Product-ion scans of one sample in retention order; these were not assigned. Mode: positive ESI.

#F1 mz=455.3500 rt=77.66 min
209.1660 (16), 210.1499 (4), 210.1694 (15), 226.1926 (6), 227.1961 (5), 336.2301 (6), 337.2334 (17), 418.3281 (6), 436.3383 (100), 455.3520 (61)

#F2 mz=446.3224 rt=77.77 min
202.9624 (22), 220.9726 (39), 221.9761 (7), 315.0867 (10), 316.0906 (20), 333.0977 (61), 334.1012 (100), 401.2880 (8), 429.0720 (13), 429.2697 (7)

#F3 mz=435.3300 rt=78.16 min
209.1660 (28), 210.1500 (18), 226.1926 (45), 228.1606 (6), 309.2553 (3), 335.2459 (7), 336.2297 (100), 390.0605 (5), 417.3245 (35), 435.3352 (42)

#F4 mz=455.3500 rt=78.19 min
209.1649 (16), 210.1489 (4), 210.1682 (15), 226.1914 (5), 227.1948 (5), 336.2283 (6), 337.2316 (17), 418.3259 (6), 436.3361 (100), 455.3495 (67)

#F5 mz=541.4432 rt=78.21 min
201.1021 (100), 418.1076 (7), 453.3442 (12), 454.3463 (31), 455.3491 (92), 496.1223 (10), 496.3896 (6), 497.0777 (12), 523.1120 (42), 524.0781 (8)

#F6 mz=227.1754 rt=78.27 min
100.1121 (5), 198.0661 (34), 210.1681 (100), 216.0766 (37)

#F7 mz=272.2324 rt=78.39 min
187.0376 (4), 204.9574 (3), 215.0688 (22), 229.0957 (100), 244.2025 (4), 254.1866 (3), 255.1704 (46), 257.0794 (30)

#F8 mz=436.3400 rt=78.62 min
209.1649 (24), 210.1489 (17), 210.1684 (7), 226.1915 (49), 227.1949 (14), 336.2283 (100), 337.2318 (47), 417.3224 (37), 418.3260 (22), 436.3362 (22)

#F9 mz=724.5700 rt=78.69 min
194.2281 (5), 232.9615 (5), 506.1121 (5), 524.1160 (15), 656.0953 (9), 657.0469 (100), 657.1360 (16), 668.8759 (4), 679.4102 (12), 722.0040 (4)

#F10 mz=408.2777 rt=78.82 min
166.9750 (100), 167.9785 (20), 335.1631 (5), 336.1659 (28), 361.0971 (3), 363.0110 (28), 363.3095 (3), 390.0768 (3)

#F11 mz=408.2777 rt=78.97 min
166.9750 (33), 167.9784 (11), 168.9707 (100), 272.9449 (6), 281.1836 (88), 337.1569 (23), 337.1733 (7), 341.1679 (11), 364.0142 (10), 392.0617 (11)

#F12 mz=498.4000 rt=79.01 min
362.8802 (13), 390.0589 (100), 430.8676 (95), 453.0695 (61), 453.3437 (93), 454.0485 (10), 470.3718 (10), 472.0596 (13), 480.1189 (24), 481.3396 (17)

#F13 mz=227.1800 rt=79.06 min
90.9770 (22), 100.1125 (7), 158.9647 (83), 209.1656 (100)

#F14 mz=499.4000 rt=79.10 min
226.9512 (17), 362.9262 (81), 390.0583 (4), 391.0614 (3), 430.8667 (26), 430.9137 (100)

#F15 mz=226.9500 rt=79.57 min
90.9766 (29), 100.1120 (5), 158.9641 (100), 209.1648 (67)

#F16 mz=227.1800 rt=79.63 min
90.9770 (24), 100.1125 (4), 158.9648 (100), 209.1657 (68)

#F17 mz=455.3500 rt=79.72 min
209.1650 (24), 210.1684 (26), 226.1915 (8), 227.1949 (8), 336.2284 (7), 337.2318 (20), 338.2345 (6), 436.3365 (100), 437.3395 (74), 455.3499 (28)

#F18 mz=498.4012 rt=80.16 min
298.0582 (5), 362.8804 (6), 390.0608 (100), 391.0645 (8), 430.8698 (34), 453.0719 (59), 453.3453 (73), 470.3698 (7), 480.1181 (24), 481.3428 (8)

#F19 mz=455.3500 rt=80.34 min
209.1648 (23), 210.1682 (22), 226.1913 (7), 227.1947 (6), 336.2281 (6), 337.2314 (20), 418.3258 (6), 436.3361 (100), 437.3391 (50), 455.3494 (31)

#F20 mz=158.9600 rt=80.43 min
90.9766 (100), 113.0597 (9), 114.0914 (27), 115.0947 (6), 115.1230 (61), 119.9748 (6), 119.9953 (9), 136.0061 (5), 140.1071 (78), 141.1105 (30)

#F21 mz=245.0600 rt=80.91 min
147.0427 (6), 155.9990 (4), 171.0225 (55), 189.0330 (79), 199.0286 (39), 199.0538 (83), 199.9617 (12), 217.0643 (10), 227.0600 (100)

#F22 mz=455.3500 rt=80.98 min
209.1649 (22), 210.1683 (22), 226.1915 (7), 227.1948 (7), 336.2282 (7), 337.2317 (20), 418.3259 (6), 436.3363 (100), 437.3393 (47), 455.3498 (32)

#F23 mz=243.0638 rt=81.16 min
154.0035 (4), 169.0270 (56), 187.0376 (82), 197.0332 (39), 197.0583 (85), 215.0689 (10), 225.0645 (100), 225.9775 (4)

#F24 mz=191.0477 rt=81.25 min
116.9958 (15), 119.0114 (11), 129.9586 (5), 144.9823 (4), 145.0271 (24), 145.9900 (58), 147.0428 (5), 163.0377 (13), 175.0489 (100)

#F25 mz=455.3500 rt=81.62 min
209.1648 (25), 210.1682 (25), 226.1914 (6), 227.1949 (7), 336.2281 (7), 337.2315 (20), 338.2341 (7), 436.3361 (85), 437.3392 (100), 455.3496 (20)

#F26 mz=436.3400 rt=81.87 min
209.1649 (25), 210.1489 (18), 210.1683 (10), 211.1523 (6), 226.1915 (56), 227.1948 (23), 336.2281 (100), 337.2316 (78), 417.3223 (28), 418.3258 (35)

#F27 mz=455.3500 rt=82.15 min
209.1648 (23), 210.1683 (23), 226.1914 (7), 336.2281 (6), 337.2316 (18), 338.2343 (7), 435.3327 (7), 436.3362 (84), 437.3394 (100), 455.3497 (18)

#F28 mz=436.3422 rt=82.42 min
209.1649 (21), 210.1488 (17), 210.1682 (7), 226.1915 (51), 227.1948 (15), 336.2282 (100), 337.2317 (53), 417.3223 (31), 418.3258 (24), 436.3364 (8)

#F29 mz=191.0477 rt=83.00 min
116.9871 (8), 116.9957 (11), 119.0114 (10), 129.9586 (16), 144.9820 (14), 145.0272 (15), 145.9900 (100), 163.0375 (12), 164.0004 (4), 175.0488 (79)

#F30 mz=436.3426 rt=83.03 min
209.1648 (23), 210.1489 (16), 210.1682 (13), 211.1522 (9), 226.1915 (45), 227.1949 (30), 336.2282 (78), 337.2318 (100), 417.3222 (18), 418.3258 (47)

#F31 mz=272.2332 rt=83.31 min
215.0687 (8), 229.0957 (100), 255.1703 (12), 257.0795 (11)

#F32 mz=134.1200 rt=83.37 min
72.0807 (35), 116.1070 (100), 126.0437 (11)

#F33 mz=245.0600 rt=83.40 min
147.0427 (22), 171.0225 (47), 189.0330 (79), 199.0285 (39), 199.0538 (81), 199.9617 (42), 209.1646 (10), 217.0643 (9), 227.0599 (100), 227.9725 (9)

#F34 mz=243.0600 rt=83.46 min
154.0037 (4), 169.0270 (52), 187.0377 (81), 197.0332 (42), 197.0584 (83), 197.9612 (5), 215.0689 (10), 224.9935 (8), 225.0645 (100), 225.9773 (12)

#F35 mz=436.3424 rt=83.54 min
209.1650 (19), 210.1489 (10), 210.1684 (11), 211.1524 (7), 226.1915 (29), 227.1949 (28), 336.2283 (47), 337.2318 (100), 417.3234 (9), 418.3259 (47)

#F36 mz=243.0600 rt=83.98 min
169.0270 (52), 187.0377 (79), 197.0332 (41), 197.0583 (81), 197.9613 (6), 215.0688 (11), 224.9934 (9), 225.0645 (100), 225.9774 (13), 238.9726 (4)

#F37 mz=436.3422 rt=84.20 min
209.1649 (24), 210.1488 (15), 210.1683 (11), 211.1523 (9), 226.1914 (54), 227.1949 (28), 336.2282 (88), 337.2317 (100), 417.3222 (22), 418.3258 (43)

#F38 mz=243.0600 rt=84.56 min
169.0270 (48), 187.0377 (80), 196.9537 (6), 197.0332 (40), 197.0584 (83), 197.9613 (9), 215.0689 (11), 224.9935 (10), 225.0646 (100), 225.9774 (19)

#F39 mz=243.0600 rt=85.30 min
169.0270 (48), 187.0376 (78), 196.9538 (12), 197.0332 (43), 197.0584 (84), 197.9614 (15), 215.0688 (10), 224.9934 (13), 225.0645 (100), 225.9774 (23)

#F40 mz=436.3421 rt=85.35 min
209.1649 (17), 210.1489 (11), 210.1682 (13), 211.1526 (11), 226.1915 (34), 227.1949 (28), 336.2283 (51), 337.2317 (100), 391.2847 (16), 418.3257 (52)

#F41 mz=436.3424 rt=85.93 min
209.1651 (13), 210.1485 (9), 210.1685 (10), 211.1519 (7), 226.1915 (28), 227.1949 (24), 336.2282 (35), 337.2317 (100), 391.2845 (22), 418.3259 (39)

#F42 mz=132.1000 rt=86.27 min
88.0757 (100), 94.0600 (4), 103.1040 (4), 114.0912 (14), 121.0357 (4)

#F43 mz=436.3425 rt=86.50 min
209.1653 (13), 210.1491 (9), 210.1685 (10), 211.1525 (9), 226.1915 (27), 227.1949 (26), 336.2282 (35), 337.2318 (100), 391.2844 (24), 418.3260 (34)

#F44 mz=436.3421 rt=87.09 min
209.1655 (11), 210.1484 (9), 210.1682 (13), 211.1524 (7), 226.1914 (26), 227.1949 (25), 336.2283 (38), 337.2317 (100), 391.2842 (24), 418.3260 (34)

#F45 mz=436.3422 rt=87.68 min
209.1646 (10), 210.1490 (10), 210.1680 (8), 211.1520 (7), 226.1914 (33), 227.1949 (24), 336.2281 (52), 337.2316 (100), 391.2843 (45), 418.3262 (48)

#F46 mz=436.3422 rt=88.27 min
209.1649 (18), 210.1492 (12), 210.1683 (11), 226.1915 (29), 227.1949 (29), 336.2283 (57), 337.2318 (100), 391.2850 (27), 417.3234 (11), 418.3261 (43)

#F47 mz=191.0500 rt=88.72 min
98.9765 (6), 116.9871 (27), 119.0028 (12), 129.9586 (71), 144.9821 (73), 145.0269 (11), 145.9899 (100), 146.9976 (9), 175.0488 (48), 175.9640 (14)

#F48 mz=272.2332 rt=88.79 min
226.9276 (5), 229.0958 (100), 254.9315 (10), 255.1703 (38)

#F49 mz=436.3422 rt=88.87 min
209.1650 (20), 210.1488 (14), 210.1681 (14), 211.1527 (11), 226.1915 (45), 227.1950 (27), 336.2283 (53), 337.2318 (100), 391.2846 (34), 418.3258 (56)

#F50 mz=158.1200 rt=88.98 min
113.0597 (11), 114.0913 (42), 140.1070 (100)

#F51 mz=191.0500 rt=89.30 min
116.9872 (22), 119.0028 (10), 129.9586 (51), 144.9821 (54), 145.0271 (11), 145.9900 (100), 146.9978 (7), 163.0375 (8), 175.0488 (42), 175.9640 (9)

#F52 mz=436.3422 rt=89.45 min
209.1650 (18), 210.1491 (10), 210.1685 (12), 226.1915 (41), 227.1948 (25), 336.2285 (50), 337.2318 (100), 391.2847 (41), 417.3210 (9), 418.3258 (39)

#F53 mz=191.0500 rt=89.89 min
116.9872 (27), 116.9958 (8), 119.0028 (11), 129.9586 (64), 144.9822 (59), 145.0269 (16), 145.9900 (100), 146.9977 (12), 175.0488 (51), 175.9641 (10)

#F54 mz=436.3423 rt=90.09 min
209.1650 (18), 210.1490 (16), 210.1684 (8), 226.1914 (42), 227.1949 (26), 336.2283 (62), 337.2317 (100), 391.2847 (24), 417.3215 (12), 418.3258 (38)

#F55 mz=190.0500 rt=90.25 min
119.9954 (3), 135.1048 (4), 136.0053 (6), 144.9931 (100), 145.9777 (3), 146.0271 (5), 146.0461 (11), 149.9681 (3), 162.0536 (22), 174.0172 (51)

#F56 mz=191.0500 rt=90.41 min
116.9871 (31), 116.9957 (8), 119.0028 (14), 129.9586 (72), 144.9821 (67), 145.0271 (12), 145.9899 (100), 146.9978 (9), 175.0488 (56), 175.9641 (13)

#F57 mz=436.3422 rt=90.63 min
209.1646 (18), 210.1494 (8), 210.1686 (14), 226.1915 (42), 227.1949 (26), 336.2281 (56), 337.2318 (100), 391.2845 (51), 417.3216 (10), 418.3259 (44)

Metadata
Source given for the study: environmental samples
Acquired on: LTQ Orbitrap Velos Pro
Health: hydraulic fracturing impacted
Treatment: DBNPA biocide
Microcosm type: abiotic
Time: day 7
Setting: Laurel stream
Material: stream water
Data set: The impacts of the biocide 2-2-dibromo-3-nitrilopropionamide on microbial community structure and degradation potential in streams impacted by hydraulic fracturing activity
